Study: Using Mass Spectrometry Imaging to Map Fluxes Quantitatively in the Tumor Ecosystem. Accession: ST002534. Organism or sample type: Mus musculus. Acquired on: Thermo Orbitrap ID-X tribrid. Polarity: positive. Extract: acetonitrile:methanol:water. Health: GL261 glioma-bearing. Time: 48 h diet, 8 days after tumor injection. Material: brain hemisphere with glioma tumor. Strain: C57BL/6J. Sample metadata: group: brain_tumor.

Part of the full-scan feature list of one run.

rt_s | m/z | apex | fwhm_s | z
35 | 92.037 | 9.3e5 | 6 | 1
35 | 81.045 | 1.7e5 | 6 | 1
37 | 212.095 | 3.8e5 | 8 | 1
37 | 79.042 | 1.3e5 | 16 | 1
37 | 144.982 | 6.9e4 | 8 | -
39 | 81.045 | 1.9e5 | 14 | 1
41 | 790.559 | 2.7e5 | 9 | 1
41 | 884.543 | 1.6e5 | 9 | -
41 | 91.029 | 1.2e5 | 8 | -
41 | 627.535 | 9.6e4 | 9 | 1
42 | 812.544 | 1.9e5 | 10 | -
42 | 887.563 | 7.4e4 | 10 | -
44 | 836.543 | 4.8e6 | 10 | 1
44 | 774.543 | 8.5e5 | 7 | 1
44 | 173.477 | 6.6e5 | 10 | -
44 | 663.454 | 6.4e5 | 5 | 1
44 | 485.431 | 5.7e5 | 20 | 1
44 | 876.560 | 3.1e5 | 8 | 1
44 | 788.544 | 2.8e5 | 10 | 1
44 | 662.572 | 2.8e5 | 8 | -
44 | 780.590 | 2.0e5 | 7 | -
44 | 455.409 | 1.7e5 | 7 | -
44 | 762.528 | 1.5e5 | 9 | -
44 | 834.529 | 1.5e5 | 7 | 1
44 | 720.553 | 1.5e5 | 13 | 1
44 | 820.585 | 1.3e5 | 13 | -
44 | 488.394 | 9.3e4 | 7 | -
46 | 427.378 | 2.2e7 | 10 | 1
46 | 444.405 | 9.6e6 | 10 | 1
46 | 782.569 | 8.0e6 | 15 | 1
46 | 810.600 | 6.7e6 | 13 | 1
46 | 806.569 | 5.4e6 | 13 | 1
46 | 788.616 | 4.0e6 | 15 | 1
46 | 786.601 | 3.7e6 | 15 | 1
46 | 834.600 | 2.8e6 | 12 | 1
46 | 808.584 | 2.5e6 | 13 | 1
46 | 792.554 | 1.9e6 | 8 | 1
46 | 764.522 | 1.3e6 | 8 | 1
46 | 768.554 | 1.3e6 | 8 | 1
46 | 832.585 | 1.3e6 | 12 | 1
46 | 748.528 | 1.2e6 | 8 | 1
46 | 776.559 | 1.1e6 | 8 | 1
46 | 315.253 | 8.1e5 | 10 | 1
46 | 680.480 | 6.8e5 | 8 | 1
46 | 752.559 | 6.0e5 | 8 | 1
46 | 838.631 | 5.2e5 | 13 | 1
46 | 203.128 | 4.8e5 | 8 | 1
46 | 790.538 | 4.3e5 | 8 | 1
46 | 746.606 | 4.2e5 | 17 | -
46 | 724.528 | 3.6e5 | 10 | 1
46 | 740.523 | 3.6e5 | 8 | 1
46 | 796.585 | 2.7e5 | 10 | 1
46 | 814.631 | 2.7e5 | 10 | 1
46 | 780.554 | 2.6e5 | 15 | -
46 | 90.066 | 2.1e5 | 13 | -
46 | 744.554 | 2.0e5 | 8 | 1
46 | 185.117 | 2.0e5 | 8 | -
46 | 794.606 | 2.0e5 | 15 | -
46 | 830.569 | 1.9e5 | 13 | 1
46 | 854.569 | 1.8e5 | 12 | -
46 | 89.618 | 1.7e5 | 12 | -
46 | 718.538 | 1.7e5 | 12 | 1
46 | 728.559 | 1.5e5 | 12 | 1
46 | 744.591 | 1.4e5 | 12 | -
46 | 718.575 | 1.3e5 | 17 | -
46 | 804.554 | 1.2e5 | 15 | 1
46 | 796.621 | 1.2e5 | 10 | -
46 | 139.112 | 1.0e5 | 8 | -
46 | 860.616 | 8.8e4 | 13 | -
46 | 106.844 | 7.3e4 | 12 | -
46 | 89.730 | 7.0e4 | 12 | -
46 | 516.426 | 7.0e4 | 13 | -
46 | 702.543 | 6.8e4 | 13 | -
47 | 464.358 | 4.1e5 | 12 | 1
47 | 870.776 | 2.9e5 | 8 | 1
47 | 766.575 | 1.3e5 | 10 | -
47 | 472.436 | 1.2e5 | 17 | 1
47 | 760.532 | 1.1e5 | 10 | -
47 | 754.538 | 7.6e4 | 13 | 1
47 | 118.065 | 6.3e4 | 13 | -
49 | 760.585 | 2.6e7 | 15 | 1
49 | 734.570 | 6.8e6 | 15 | 1
49 | 758.570 | 3.8e6 | 15 | 1
49 | 732.554 | 3.0e6 | 15 | 1
49 | 84.509 | 1.1e6 | 15 | -
49 | 706.538 | 7.3e5 | 13 | 1
49 | 84.621 | 5.0e5 | 15 | -
49 | 782.547 | 3.1e5 | 12 | 1
49 | 756.554 | 3.1e5 | 15 | 1
49 | 81.618 | 2.5e5 | 15 | -
49 | 730.538 | 2.3e5 | 15 | 1
49 | 113.059 | 2.1e5 | 7 | -
49 | 746.570 | 2.0e5 | 13 | 1
49 | 768.590 | 2.0e5 | 15 | 1
49 | 470.254 | 1.6e5 | 10 | -
49 | 570.283 | 1.3e5 | 12 | -
49 | 415.200 | 1.3e5 | 15 | -
49 | 704.523 | 1.0e5 | 10 | -
49 | 81.395 | 9.3e4 | 13 | -
49 | 81.730 | 9.0e4 | 8 | -
